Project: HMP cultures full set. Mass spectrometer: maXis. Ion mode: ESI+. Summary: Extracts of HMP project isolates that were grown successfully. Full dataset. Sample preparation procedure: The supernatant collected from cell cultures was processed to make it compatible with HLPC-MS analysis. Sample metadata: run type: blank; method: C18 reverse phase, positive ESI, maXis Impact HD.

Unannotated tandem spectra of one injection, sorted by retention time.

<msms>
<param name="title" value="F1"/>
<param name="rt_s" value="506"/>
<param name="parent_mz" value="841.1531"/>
<mz_values>80.9460 87.0536 173.0197 202.0877 225.0461 241.0966 269.1135 285.0097 346.9873 356.0741 400.9828 415.0394 419.0054 419.2451 429.1102 476.0556 490.0670 501.6837 581.1127 582.0832 639.0992 779.2401 781.1845 782.1790 783.1873 784.1855 785.2066 786.2032 837.2242 837.3405 837.6343 838.2056 838.2749 839.2222 839.2650 841.1549</mz_values>
<intensity_values>54 46 42 27 35 32 31 28 37 52 30 36 33 32 28 30 30 42 42 36 64 31 175 200 129 120 37 35 34 28 37 31 68 28 109 1000</intensity_values>
</msms>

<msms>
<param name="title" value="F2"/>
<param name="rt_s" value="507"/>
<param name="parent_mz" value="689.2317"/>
<mz_values>82.0790 91.0579 100.1125 113.0136 137.0928 167.0578 225.0460 227.0374 238.0864 239.0954 286.0138 299.0605 302.0585 303.8375 313.2134 314.9314 330.9521 345.9656 352.9933 355.0617 359.0285 371.1087 372.0624 400.9925 420.9931 429.0862 446.1278 490.0637 491.0579 645.3825 646.2677 686.2204 686.2593 687.1065 687.4026 689.2308</mz_values>
<intensity_values>65 208 60 70 60 94 210 68 77 72 123 72 89 63 63 70 80 72 65 104 68 92 68 68 87 128 152 85 72 70 75 94 101 63 87 1000</intensity_values>
</msms>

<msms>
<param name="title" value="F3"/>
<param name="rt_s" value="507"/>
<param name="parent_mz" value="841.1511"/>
<mz_values>77.0069 91.0581 101.0727 107.9656 121.0284 151.0440 167.0565 173.0155 214.9833 219.1296 223.0629 225.0382 256.1778 261.0848 285.0159 296.9948 326.9710 359.0298 371.0825 373.1034 559.8936 565.0790 580.0907 583.0639 640.9894 655.0394 682.0948 781.1920 782.1796 783.1868 784.1849 795.4200 837.2184 837.2733 839.2486 841.1559</mz_values>
<intensity_values>30 42 66 55 38 34 31 43 38 35 56 49 33 39 59 33 35 30 48 35 35 47 44 46 31 31 35 165 96 171 56 31 35 66 236 1000</intensity_values>
</msms>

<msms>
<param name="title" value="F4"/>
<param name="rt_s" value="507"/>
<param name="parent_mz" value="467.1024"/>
<mz_values>83.0837 90.9803 91.0562 95.0856 97.1035 168.9958 174.1013 184.9095 191.1801 209.0045 214.8249 223.0609 224.0735 225.0358 225.0658 226.0432 227.0411 242.8418 284.8210 287.0333 301.0620 303.0439 359.0231 360.0359 361.0214 373.0967 387.6931 399.0796 420.0052 421.3711 428.9965 432.0844 464.3488 465.3108 465.3711 467.1035</mz_values>
<intensity_values>18 10 7 9 7 8 9 9 8 7 8 12 10 12 16 20 8 7 11 8 11 9 23 18 11 7 10 10 7 9 11 10 9 8 11 1000</intensity_values>
</msms>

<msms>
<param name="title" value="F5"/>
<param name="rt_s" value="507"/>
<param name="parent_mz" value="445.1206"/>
<mz_values>91.0657 149.0453 165.0792 167.0536 178.9690 207.0317 209.0128 214.9875 222.2517 223.0627 225.0445 227.0348 232.2090 239.0941 250.9717 267.0056 268.0003 268.9752 281.0564 284.0414 285.0153 286.9971 299.0550 313.9654 326.9430 334.1262 341.0246 342.9982 355.0705 359.0290 360.0309 361.0145 362.0238 429.0897 430.0978 431.0846</mz_values>
<intensity_values>45 200 80 442 62 82 138 49 41 146 245 68 44 51 82 124 87 87 45 42 107 56 80 68 39 41 127 214 51 1000 405 110 53 236 80 59</intensity_values>
</msms>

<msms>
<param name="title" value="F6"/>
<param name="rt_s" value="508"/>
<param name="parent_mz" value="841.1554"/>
<mz_values>133.9766 155.1118 168.0317 168.0541 223.0616 225.0416 226.0529 227.0249 249.0026 267.0003 299.0676 301.0598 309.1350 337.2013 345.9760 360.0305 371.0999 372.1032 420.9925 447.0810 477.0190 563.0660 565.0659 582.1041 624.5744 638.1141 780.6707 781.1886 782.1818 806.4417 837.2702 838.2101 838.3017 839.2422 839.3083 841.1553</mz_values>
<intensity_values>27 35 25 39 27 52 22 36 30 43 41 32 23 25 30 31 39 31 26 24 32 47 38 30 24 23 28 112 107 23 26 36 36 126 39 1000</intensity_values>
</msms>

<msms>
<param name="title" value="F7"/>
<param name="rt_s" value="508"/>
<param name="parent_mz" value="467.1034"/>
<mz_values>80.9472 87.9758 109.1019 127.0631 140.9221 157.9850 163.9189 169.0027 209.0279 225.0351 239.0856 246.8395 268.9758 268.9992 269.8047 271.7356 278.9740 283.0318 286.0913 291.0085 295.8872 299.0492 299.0872 328.9700 345.0122 357.2581 359.0274 383.0007 432.0685 464.3469 467.1017</mz_values>
<intensity_values>43 69 36 50 67 55 72 57 50 76 69 57 26 48 79 26 48 67 31 50 50 64 53 41 26 50 103 41 26 33 1000</intensity_values>
</msms>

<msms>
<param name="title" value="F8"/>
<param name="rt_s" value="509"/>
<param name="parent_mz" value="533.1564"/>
<mz_values>89.0425 91.0562 148.0636 149.0462 163.0592 167.0566 181.0713 182.0739 207.0387 207.0656 211.0271 223.0625 224.0606 225.0439 226.0454 227.0234 228.0269 237.0799 238.0762 239.0978 255.0934 282.2758 283.0306 285.0224 299.0634 300.0584 311.1004 312.0979 313.0965 326.9711 344.9799 355.0704 359.0258 415.0298 430.0965 443.1041</mz_values>
<intensity_values>47 38 25 104 45 53 112 32 31 44 48 135 22 241 82 74 25 1000 84 131 40 43 23 34 123 23 413 110 110 52 43 69 92 77 23 33</intensity_values>
</msms>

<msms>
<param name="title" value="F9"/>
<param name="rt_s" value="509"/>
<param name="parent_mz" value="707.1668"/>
<mz_values>82.0248 95.0818 167.0634 209.9121 225.0554 226.0567 237.0819 299.0689 300.0632 301.0691 317.8768 324.9813 355.0676 361.0411 400.9879 430.0899 431.1056 432.0878 460.9556 462.9487 549.0480 590.1365 602.2707 623.5110 624.2013 639.0928 646.1917 669.0471 669.1252 682.7719 703.2455 704.2028 704.2447 705.1873 705.2338 707.1597</mz_values>
<intensity_values>42 46 56 40 37 38 61 48 72 72 43 59 91 42 51 46 46 37 65 42 43 38 46 46 38 59 40 43 56 38 38 70 123 54 88 1000</intensity_values>
</msms>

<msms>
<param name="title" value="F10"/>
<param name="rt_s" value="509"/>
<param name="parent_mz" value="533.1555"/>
<mz_values>91.0567 107.0519 149.0456 163.0600 167.0573 181.0710 182.0737 191.0039 207.0316 223.0636 225.0425 226.0470 227.0401 237.0795 238.0815 239.0926 240.0969 241.0360 285.0127 299.0598 300.0639 311.0991 312.1000 313.0933 344.9701 355.0726 356.0697 359.0268 360.0280 415.0355 416.0359 429.0922</mz_values>
<intensity_values>33 61 75 48 57 88 30 20 34 87 118 36 54 1000 215 131 32 26 22 127 43 495 125 74 30 60 22 62 23 137 38 35</intensity_values>
</msms>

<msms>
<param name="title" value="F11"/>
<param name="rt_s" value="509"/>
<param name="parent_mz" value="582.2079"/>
<mz_values>149.0455 167.0586 207.0679 223.0619 224.0621 225.0427 237.0797 238.0800 239.0765 240.0797 311.1001 312.0999 475.0055 579.2458 582.2119</mz_values>
<intensity_values>24 59 52 61 33 30 1000 197 98 21 48 28 27 22 80</intensity_values>
</msms>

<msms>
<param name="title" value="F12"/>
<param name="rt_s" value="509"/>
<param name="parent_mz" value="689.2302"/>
<mz_values>82.9427 114.0979 126.0695 127.0341 149.0469 167.0549 168.0416 225.0403 239.0911 267.0218 284.0289 299.0688 300.0594 311.0986 328.9656 344.9760 346.9635 348.0664 359.0357 360.0300 361.0453 403.9599 404.9658 416.0612 420.9930 421.0161 431.0658 434.0449 434.1000 445.1187 489.0490 491.0352 632.2035 686.2396 687.2466 689.2337</mz_values>
<intensity_values>76 66 53 66 84 76 66 109 72 70 51 66 113 60 119 135 99 60 62 62 103 94 51 88 70 53 60 51 57 88 68 62 72 72 144 1000</intensity_values>
</msms>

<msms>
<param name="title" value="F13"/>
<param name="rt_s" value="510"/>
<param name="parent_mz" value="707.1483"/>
<mz_values>168.0624 191.0031 213.9794 224.0667 229.0256 245.0851 251.1226 265.1070 273.9631 299.0565 331.9583 339.1544 341.1754 343.0030 346.9902 355.0786 359.0371 360.0286 371.1029 373.1022 402.9761 417.0298 418.9956 420.9917 454.0096 566.5377 567.0101 645.1100 669.1309 693.2114 704.1922 704.2485 705.1339 705.1800 705.2296 707.1531</mz_values>
<intensity_values>79 81 65 60 65 73 60 55 55 92 63 79 55 84 58 84 94 79 71 76 60 60 55 68 55 55 58 76 105 79 304 183 113 181 196 1000</intensity_values>
</msms>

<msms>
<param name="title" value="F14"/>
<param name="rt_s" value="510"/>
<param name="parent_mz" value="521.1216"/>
<mz_values>91.0580 149.0437 167.0572 191.0005 207.0316 208.0311 209.0106 210.0161 223.0644 224.0665 225.0449 226.0440 227.0220 229.0202 237.0813 238.0794 239.0947 265.0170 266.9998 281.0522 282.0576 283.0301 284.0291 285.0117 297.0818 298.0854 299.0615 300.0626 301.0590 302.0609 326.9648 344.9732 345.9750 359.0303 415.0371 416.0379</mz_values>
<intensity_values>39 105 102 46 165 47 173 53 864 129 1000 205 171 38 109 28 70 29 105 105 33 89 60 46 30 35 886 216 192 43 33 51 34 95 65 72</intensity_values>
</msms>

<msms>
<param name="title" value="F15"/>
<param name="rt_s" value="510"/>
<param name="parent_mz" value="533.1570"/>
<mz_values>75.0453 107.0522 149.0459 167.0534 181.0707 182.0695 223.0644 224.0789 225.0456 226.0527 227.0509 237.0803 238.0796 239.0784 281.0608 282.2787 285.0132 299.0623 301.0551 311.0948 312.0963 313.0965 326.9737 344.9774 345.9835 355.0702 359.0291 360.0295 369.0804 415.0369 415.0968 416.0359 417.0435 429.0999 443.0948 503.1119</mz_values>
<intensity_values>39 51 74 167 217 47 143 75 198 89 40 1000 119 162 83 79 64 247 70 394 124 157 59 138 65 42 133 62 55 193 39 74 51 41 38 98</intensity_values>
</msms>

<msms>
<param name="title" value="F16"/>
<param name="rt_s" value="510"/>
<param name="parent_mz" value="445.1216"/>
<mz_values>91.0578 147.0663 149.0442 150.0439 165.0764 167.0566 168.0527 169.0331 169.0528 191.0018 207.0331 209.0123 223.0655 224.0622 225.0433 226.0430 227.0216 239.0952 266.9971 268.9796 269.9811 284.0244 299.0647 324.9896 341.0201 342.0256 343.0009 344.9769 355.0753 359.0289 360.0293 361.0277 362.0413 429.0887 430.0974 431.0904</mz_values>
<intensity_values>208 60 236 28 27 294 34 30 31 84 89 106 346 83 681 59 174 44 34 40 30 28 72 62 130 37 127 37 47 1000 247 148 37 419 70 39</intensity_values>
</msms>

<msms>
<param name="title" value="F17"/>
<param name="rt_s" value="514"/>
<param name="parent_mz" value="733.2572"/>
<mz_values>149.0457 173.9892 190.0347 210.1258 226.0450 271.0996 283.0262 299.2534 311.0966 314.1146 326.9629 327.9579 344.9763 345.9938 400.7329 401.9803 416.0319 419.0006 419.9771 420.0047 420.9918 489.0585 490.0558 491.0262 491.0575 492.0575 492.0819 493.0556 495.0525 509.0727 624.0340 692.9937 700.2084 730.2623 731.2226 733.2593</mz_values>
<intensity_values>55 34 35 51 42 35 40 37 59 37 57 40 52 43 38 43 40 107 40 51 198 47 119 37 84 43 48 61 40 37 44 37 38 70 132 1000</intensity_values>
</msms>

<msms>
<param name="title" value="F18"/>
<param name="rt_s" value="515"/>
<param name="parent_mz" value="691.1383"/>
<mz_values>151.0400 167.0578 192.9990 209.0156 223.0653 225.0430 226.0475 227.0367 266.9978 267.9984 283.0331 285.0115 286.0132 297.0856 299.0678 300.0622 301.0541 302.0594 304.0500 341.0366 347.9913 355.0695 356.0406 356.0680 357.0700 360.0280 372.1037 373.1051 375.0869 403.9750 431.0943 687.2155 687.2392 688.2541 689.2297 691.1379</mz_values>
<intensity_values>23 17 10 11 54 41 11 23 23 11 14 22 21 16 67 11 27 17 11 10 12 22 11 14 28 17 28 11 16 10 34 11 12 13 145 1000</intensity_values>
</msms>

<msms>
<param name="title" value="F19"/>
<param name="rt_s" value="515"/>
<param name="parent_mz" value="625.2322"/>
<mz_values>98.1153 151.1212 167.0532 190.9019 208.9139 212.9162 226.9370 235.9767 241.0457 245.9375 250.9182 267.9452 286.8091 287.9480 291.8441 329.9556 334.9387 355.0669 358.9635 361.0527 373.0624 374.0831 393.9729 404.9514 477.9870 493.0191 494.0011 540.0087 545.1949 572.1188 618.0176 622.0295 622.2635 623.0239 623.2800 625.2327</mz_values>
<intensity_values>21 27 25 52 20 24 21 22 20 92 21 27 22 19 21 38 21 27 22 49 22 21 28 22 29 27 24 56 34 20 20 248 24 58 38 1000</intensity_values>
</msms>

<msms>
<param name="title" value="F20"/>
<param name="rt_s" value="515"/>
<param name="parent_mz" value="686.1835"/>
<mz_values>149.0450 207.0329 209.0116 223.0647 224.0651 225.0444 226.0455 227.0266 227.0388 265.0213 267.0004 267.9982 268.9799 281.0520 283.0309 285.0102 286.0089 297.0838 298.0821 299.0622 300.0638 301.0600 355.0696 356.0717 357.0677 359.0301 371.1009 372.1035 373.0889 374.0934 415.0344 418.9947 429.0884 430.0915 431.0851 686.1801</mz_values>
<intensity_values>71 148 101 688 158 1000 180 104 114 72 165 56 56 149 148 211 105 386 123 908 179 131 634 203 120 122 523 226 136 62 62 66 204 115 65 58</intensity_values>
</msms>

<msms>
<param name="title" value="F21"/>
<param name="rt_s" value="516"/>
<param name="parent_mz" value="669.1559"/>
<mz_values>91.0575 167.0543 191.0004 207.0312 209.0116 223.0645 224.0656 225.0440 226.0441 227.0421 248.9926 266.9996 268.0011 268.9761 268.9953 281.0499 283.0312 284.0280 285.0099 286.0080 287.0066 297.0844 298.0851 299.0627 300.0637 301.0606 355.0709 356.0709 357.0672 358.0692 359.0287 371.1009 372.1004 373.0933 429.0933 430.0898</mz_values>
<intensity_values>67 66 46 152 68 321 49 633 126 85 39 130 49 44 52 128 195 59 372 65 62 272 65 745 247 113 1000 275 193 41 82 381 116 85 149 58</intensity_values>
</msms>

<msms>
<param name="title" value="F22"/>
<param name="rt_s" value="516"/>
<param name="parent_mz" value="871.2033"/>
<mz_values>87.9766 100.0840 101.0704 129.0688 147.0536 150.0456 225.0452 238.9853 239.0920 266.9983 273.9170 275.1257 287.1847 299.0581 355.0704 357.2344 359.0248 364.7551 371.0037 374.1152 385.9528 389.9386 401.7255 446.1421 533.3039 587.5110 603.5280 720.9937 731.4786 777.8585 805.2802 816.1544 855.2173 867.1495 869.2408 871.2082</mz_values>
<intensity_values>77 85 218 90 77 77 85 85 81 98 77 103 137 85 107 120 154 73 73 98 98 85 73 73 188 124 98 107 85 103 115 77 81 120 791 1000</intensity_values>
</msms>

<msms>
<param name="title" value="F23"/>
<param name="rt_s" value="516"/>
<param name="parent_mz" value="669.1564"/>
<mz_values>91.0576 149.0446 167.0551 191.0004 207.0322 209.0124 223.0648 224.0642 225.0438 226.0443 227.0260 227.0388 248.9890 265.0166 267.0001 268.0016 268.9797 281.0517 283.0314 285.0110 286.0102 287.0072 297.0829 298.0838 299.0624 300.0621 301.0613 355.0708 356.0706 357.0689 359.0290 371.1018 372.1022 373.0963 429.0893 430.0910</mz_values>
<intensity_values>73 43 53 44 132 85 394 74 664 104 51 57 47 50 163 57 82 158 125 413 99 57 242 68 784 246 103 1000 322 188 88 389 152 106 172 58</intensity_values>
</msms>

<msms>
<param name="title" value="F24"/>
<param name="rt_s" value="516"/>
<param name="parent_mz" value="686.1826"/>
<mz_values>91.0569 149.0446 191.0008 207.0332 209.0134 223.0639 224.0647 225.0434 226.0447 227.0385 265.0194 266.9991 268.0016 268.9790 281.0515 282.0527 283.0318 285.0101 286.0102 297.0831 298.0834 299.0627 300.0633 301.0606 355.0699 356.0708 357.0669 359.0285 371.1013 372.1015 373.0934 429.0899 430.0890 431.0891 445.1184 686.1831</mz_values>
<intensity_values>54 48 50 180 107 582 98 1000 188 139 59 156 44 56 164 43 157 234 73 268 91 773 195 101 462 158 87 92 449 142 78 184 80 43 54 46</intensity_values>
</msms>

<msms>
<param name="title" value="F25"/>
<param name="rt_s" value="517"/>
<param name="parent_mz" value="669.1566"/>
<mz_values>91.0580 149.0456 167.0552 207.0332 209.0115 223.0646 224.0642 225.0442 226.0436 227.0243 227.0357 265.0198 266.9989 268.9828 281.0520 282.0528 283.0301 285.0101 286.0117 287.0081 297.0833 298.0841 299.0623 300.0624 301.0600 303.0198 355.0702 356.0710 357.0685 359.0275 371.1015 372.1033 373.0925 374.0876 429.0883 430.0903</mz_values>
<intensity_values>55 40 53 69 65 366 75 483 104 45 43 43 174 70 134 42 100 357 80 51 267 49 740 199 84 37 1000 329 183 67 494 163 133 43 176 78</intensity_values>
</msms>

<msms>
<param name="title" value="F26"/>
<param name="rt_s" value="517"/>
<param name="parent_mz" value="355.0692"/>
<mz_values>91.0611 115.0859 139.0910 151.1484 153.0639 173.9859 181.0987 196.9780 197.1436 206.9975 211.0090 214.0522 214.9857 225.0472 243.0195 246.0270 254.9696 267.0005 268.9768 269.0073 269.9921 270.9728 279.0056 282.8804 283.0395 285.0096 286.0073 286.9955 292.2737 297.0558 299.0327 303.0219 318.2887 324.9889 340.0416 355.0700</mz_values>
<intensity_values>286 48 50 76 56 137 67 50 95 143 78 48 174 50 87 64 53 202 316 56 64 53 50 67 62 1000 151 106 59 70 76 104 78 67 81 983</intensity_values>
</msms>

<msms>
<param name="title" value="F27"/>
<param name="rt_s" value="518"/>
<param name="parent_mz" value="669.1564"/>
<mz_values>91.0576 149.0447 167.0577 191.0015 207.0327 209.0119 223.0649 224.0660 225.0436 226.0446 227.0376 248.9890 265.0214 267.0002 268.9804 281.0523 283.0314 285.0108 286.0122 287.0101 297.0827 299.0631 300.0633 301.0594 303.0188 355.0701 356.0717 357.0685 358.0676 359.0285 360.0287 371.1028 372.1041 373.0940 429.0911 430.0926</mz_values>
<intensity_values>96 78 65 59 96 74 183 60 564 109 86 43 41 224 132 123 136 432 123 79 165 682 170 99 50 1000 310 158 43 116 50 534 162 139 170 65</intensity_values>
</msms>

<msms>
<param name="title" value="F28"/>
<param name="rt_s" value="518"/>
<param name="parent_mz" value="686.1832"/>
<mz_values>91.0582 167.0547 207.0320 209.0095 223.0643 224.0641 225.0441 226.0430 227.0263 227.0391 265.0225 266.9987 268.9801 281.0522 282.0531 283.0304 285.0106 286.0108 287.0083 297.0822 298.0858 299.0623 300.0644 301.0610 355.0699 356.0705 357.0673 359.0303 371.1025 372.1027 373.0988 374.0982 429.0903 430.0868 431.0877 686.1847</mz_values>
<intensity_values>60 55 200 78 634 167 1000 221 91 95 76 156 72 148 58 180 451 80 71 309 67 942 248 111 829 257 116 101 752 262 150 57 205 75 56 83</intensity_values>
</msms>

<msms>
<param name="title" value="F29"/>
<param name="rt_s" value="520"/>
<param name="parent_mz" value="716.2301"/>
<mz_values>149.0457 167.0563 207.0329 209.0117 223.0642 224.0650 225.0434 226.0443 227.0379 237.0800 238.0801 239.0811 267.0005 268.9831 281.0518 283.0321 285.0105 286.0125 297.0820 299.0616 300.0625 301.0594 355.0705 356.0712 357.0676 359.0294 360.0309 371.1020 372.1032 373.0996 429.0904 430.0906 431.0869 445.1201 446.1221 447.1173</mz_values>
<intensity_values>87 87 99 62 336 59 431 85 69 1000 208 101 146 58 122 105 299 75 151 479 133 58 483 173 98 262 84 696 239 146 449 178 105 271 119 62</intensity_values>
</msms>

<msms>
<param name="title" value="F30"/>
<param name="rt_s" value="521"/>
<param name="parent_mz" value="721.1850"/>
<mz_values>149.0450 167.0559 223.0639 224.0654 225.0452 226.0437 227.0406 237.0800 238.0807 239.0774 267.0001 281.0529 283.0349 285.0111 286.0117 287.0073 299.0630 300.0622 301.0608 355.0706 356.0709 357.0699 358.0681 359.0301 360.0301 361.0281 371.1033 372.1028 373.1004 374.1030 429.0912 430.0914 431.0864 432.0882 447.1199 721.1854</mz_values>
<intensity_values>18 21 49 24 79 30 28 156 68 62 34 21 20 41 30 27 75 46 47 56 45 75 21 36 28 38 69 53 102 29 36 32 72 22 42 1000</intensity_values>
</msms>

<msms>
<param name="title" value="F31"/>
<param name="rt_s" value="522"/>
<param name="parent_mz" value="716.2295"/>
<mz_values>91.0582 149.0439 167.0557 207.0675 223.0639 224.0645 225.0437 226.0436 237.0801 238.0797 239.0887 265.0203 267.0001 268.9781 281.0522 283.0331 285.0096 286.0102 297.0823 299.0614 300.0626 341.0182 355.0703 356.0711 357.0669 359.0289 360.0285 371.1017 372.1029 373.0994 429.0897 430.0892 431.0890 445.1223 446.1210 447.1208</mz_values>
<intensity_values>64 149 165 84 387 111 466 114 1000 218 123 57 139 92 103 75 399 93 252 588 95 63 548 240 142 337 102 762 321 154 564 218 130 247 123 116</intensity_values>
</msms>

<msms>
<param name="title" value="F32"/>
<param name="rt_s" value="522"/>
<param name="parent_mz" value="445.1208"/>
<mz_values>75.0452 91.0584 97.0667 149.0233 149.0448 167.0551 184.8927 191.9935 196.9784 207.0314 209.0142 223.0663 223.0938 224.0649 225.0438 226.0455 227.0270 239.0945 266.9951 268.9818 280.0158 285.0126 286.0053 286.9769 299.0615 314.9296 341.0204 342.0221 343.9966 355.0724 356.0661 359.0289 360.0340 361.0260 429.0888 430.0923</mz_values>
<intensity_values>44 210 40 55 201 216 39 43 44 174 153 51 47 53 379 96 77 56 50 49 35 54 41 46 47 48 54 40 51 246 75 1000 390 113 134 79</intensity_values>
</msms>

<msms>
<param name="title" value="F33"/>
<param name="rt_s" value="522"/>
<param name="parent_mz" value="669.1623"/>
<mz_values>91.0581 149.0459 167.0567 207.0334 209.0120 223.0639 224.0655 225.0435 226.0430 227.0350 239.0956 240.0979 263.0965 267.0000 281.0518 285.0116 286.0110 297.0841 298.0852 299.0634 300.0630 301.0591 355.0708 356.0710 357.0692 358.0704 359.0287 360.0291 361.0261 371.1015 372.1041 373.0912 429.0893 430.0903 431.0862 432.0906</mz_values>
<intensity_values>104 116 161 62 79 256 76 588 95 103 190 60 78 107 106 227 74 188 70 636 157 87 1000 312 250 63 421 141 94 413 125 95 607 227 139 63</intensity_values>
</msms>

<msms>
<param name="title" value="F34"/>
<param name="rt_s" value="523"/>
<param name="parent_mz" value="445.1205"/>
<mz_values>91.0576 101.0776 104.0473 107.9705 149.0413 167.0594 196.9736 209.0123 223.0566 225.0439 226.0426 227.0457 239.0755 243.0331 245.0522 266.9942 268.9819 285.0065 299.0674 300.9431 325.9845 343.0092 345.0081 355.0682 357.0721 359.0272 360.0351 361.0273 362.0480 363.0431 374.0833 429.0851 430.0621 430.0941 442.2737 443.3916</mz_values>
<intensity_values>93 118 152 249 629 156 97 97 101 511 165 97 139 114 114 101 101 384 93 127 110 203 97 789 97 1000 346 245 194 177 105 300 110 114 93 118</intensity_values>
</msms>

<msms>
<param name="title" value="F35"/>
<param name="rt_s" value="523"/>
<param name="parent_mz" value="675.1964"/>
<mz_values>149.0478 225.0446 226.0300 228.0437 231.0000 239.0939 268.9971 281.0507 285.0320 287.0070 299.0556 299.0759 300.0641 301.0477 302.0530 303.0545 326.9630 355.0736 356.0688 357.0768 358.0699 359.0659 361.0280 367.1227 373.1018 375.0886 404.9651 415.0363 431.0829 433.0907 504.0976 505.1106 672.2740 673.1882 673.2375 675.1970</mz_values>
<intensity_values>35 27 40 35 25 39 40 44 54 55 60 48 82 35 28 28 24 31 25 81 45 32 30 27 45 30 28 35 30 31 28 46 28 60 56 1000</intensity_values>
</msms>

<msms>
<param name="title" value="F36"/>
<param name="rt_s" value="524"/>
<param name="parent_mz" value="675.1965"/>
<mz_values>91.0600 149.0497 167.0586 168.0510 212.0075 223.0743 225.0413 227.0357 282.0531 283.0383 284.0264 287.0098 299.0617 300.0614 300.1144 301.0572 355.0726 356.0718 356.0966 357.0750 358.0713 359.0725 360.0659 361.0241 373.0982 375.0948 415.0345 431.0835 432.0715 490.0595 505.1053 544.1062 672.2216 673.2078 673.2856 675.1980</mz_values>
<intensity_values>17 17 13 25 14 14 25 25 16 23 22 26 72 23 14 47 18 25 18 50 16 15 14 15 14 14 16 56 19 22 59 14 47 60 29 1000</intensity_values>
</msms>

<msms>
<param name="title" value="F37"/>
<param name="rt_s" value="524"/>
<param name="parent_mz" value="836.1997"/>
<mz_values>91.0586 147.0674 149.0441 167.0569 207.0316 221.0851 223.0634 225.0421 239.0948 266.9995 283.0325 285.0077 297.0884 299.0635 300.0616 344.9742 355.0705 356.0727 357.0723 359.0293 371.1025 418.9935 419.9917 420.9943 429.0888 430.0933 445.1237 489.0600 491.0551 505.0901 563.0739 564.0761 565.0719 579.1042 801.1665 836.1975</mz_values>
<intensity_values>228 205 431 750 260 246 695 847 533 205 194 465 217 729 262 445 1000 264 244 449 743 763 264 246 379 192 196 269 190 357 668 242 305 244 224 278</intensity_values>
</msms>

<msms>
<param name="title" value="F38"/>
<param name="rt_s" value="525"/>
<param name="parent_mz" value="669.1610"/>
<mz_values>91.0560 147.0636 149.0459 167.0535 207.0341 223.0655 225.0435 226.0427 239.0966 267.0009 281.0475 283.0278 285.0087 287.0061 298.0881 299.0613 300.0609 301.0624 344.9839 355.0706 356.0659 357.0639 359.0297 360.0248 361.0362 371.1008 373.0781 418.9912 429.0865 430.0764 431.0897 503.1107 504.1117 505.0647 505.1089 577.1324</mz_values>
<intensity_values>106 143 175 320 216 165 782 250 445 369 192 167 371 93 128 810 374 123 165 1000 231 123 390 250 91 282 125 91 776 218 164 184 177 98 94 96</intensity_values>
</msms>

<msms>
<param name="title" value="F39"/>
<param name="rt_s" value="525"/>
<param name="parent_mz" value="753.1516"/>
<mz_values>168.0521 191.0045 220.1161 223.0651 225.0424 225.0648 237.0792 239.0939 267.9999 270.9953 285.0183 297.0372 299.0637 300.0599 311.0918 341.0157 344.9709 355.0698 357.0630 359.0284 360.0443 373.1030 416.0421 417.0466 461.9355 477.0042 493.1066 503.1135 519.1126 587.5582 639.1371 749.2401 750.2331 751.1087 751.2311 753.1534</mz_values>
<intensity_values>13 12 16 37 23 33 20 12 15 13 24 13 53 18 13 16 19 23 13 23 17 30 30 11 15 12 12 17 11 12 11 51 71 75 46 1000</intensity_values>
</msms>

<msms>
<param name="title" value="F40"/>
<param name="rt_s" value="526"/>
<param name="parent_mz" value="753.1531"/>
<mz_values>91.0561 101.0727 149.0334 151.0449 183.0813 225.0495 237.0852 238.0765 239.0924 246.0775 265.0219 267.0015 279.0320 281.0551 283.0715 285.0074 299.0582 326.9616 355.0692 361.0491 371.1134 372.1004 373.0881 400.9767 415.0330 429.0901 460.9396 546.6262 550.0130 714.8526 749.2313 750.2258 751.1139 751.2194 751.4993 753.1498</mz_values>
<intensity_values>42 88 46 55 45 167 67 71 55 41 41 55 39 45 49 49 83 42 80 68 65 52 42 46 62 58 41 52 46 41 152 196 94 142 45 1000</intensity_values>
</msms>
